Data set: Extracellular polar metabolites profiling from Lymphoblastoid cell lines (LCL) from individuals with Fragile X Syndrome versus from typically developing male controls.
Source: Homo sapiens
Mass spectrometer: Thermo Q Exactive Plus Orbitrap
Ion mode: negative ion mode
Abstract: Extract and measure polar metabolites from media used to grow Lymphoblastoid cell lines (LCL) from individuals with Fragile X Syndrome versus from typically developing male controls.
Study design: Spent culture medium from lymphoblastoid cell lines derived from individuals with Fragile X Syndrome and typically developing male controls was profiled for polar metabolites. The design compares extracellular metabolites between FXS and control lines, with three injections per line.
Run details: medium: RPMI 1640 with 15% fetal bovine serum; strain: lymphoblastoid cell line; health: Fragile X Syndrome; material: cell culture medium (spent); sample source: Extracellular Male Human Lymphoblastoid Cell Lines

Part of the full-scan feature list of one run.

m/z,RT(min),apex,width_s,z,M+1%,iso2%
126.904,6.00,4.8e4,14,-,-,-
121.059,6.02,4.6e4,9,-,-,-
119.034,6.05,2.1e5,14,-,-,-
129.018,6.05,1.9e5,12,-,-,-
85.998,6.05,1.7e5,83,-,-,-
99.007,6.05,1.0e5,19,-,-,-
141.066,6.05,9.2e4,50,-,-,-
174.016,6.05,7.6e4,13,-,-,-
110.999,6.05,6.8e4,89,-,-,-
158.060,6.05,6.3e4,19,-,-,-
205.108,6.05,5.7e4,12,-,-,-
108.933,6.05,5.5e4,22,-,-,-
72.008,6.05,4.3e4,13,-,-,-
288.966,6.05,2.5e5,14,1,11,2
244.987,6.07,5.9e4,13,-,-,-
102.055,6.09,3.4e5,16,-,-,-
161.913,6.09,1.2e5,76,-,-,-
184.954,6.09,9.8e4,14,-,-,-
145.061,6.09,7.4e4,9,-,-,-
136.998,6.09,7.3e4,20,-,-,-
144.044,6.09,7.3e4,30,-,-,-
221.975,6.09,6.8e4,16,-,-,-
172.070,6.09,6.5e4,7,-,-,-
203.972,6.09,4.8e4,6,-,-,-
117.019,6.12,1.6e5,6,-,-,-
256.094,6.12,9.5e4,16,1,8,-
115.014,6.12,6.3e4,10,-,-,-
79.029,6.12,4.7e4,10,-,-,-
225.024,6.12,4.5e4,14,-,-,-
246.972,6.12,4.4e4,14,-,-,-
117.054,6.12,4.4e4,27,-,-,-
154.946,6.14,9.3e4,25,-,-,-
88.996,6.14,6.2e4,10,-,-,-
242.078,6.14,6.1e4,14,-,-,-
158.949,6.14,4.1e4,10,-,-,-
307.112,6.15,1.7e5,3,1,17,-
146.965,6.17,3.9e5,33,-,-,-
226.083,6.17,1.4e5,17,-,-,-
115.943,6.17,5.3e4,13,-,-,-
131.070,6.17,4.1e4,7,-,-,-
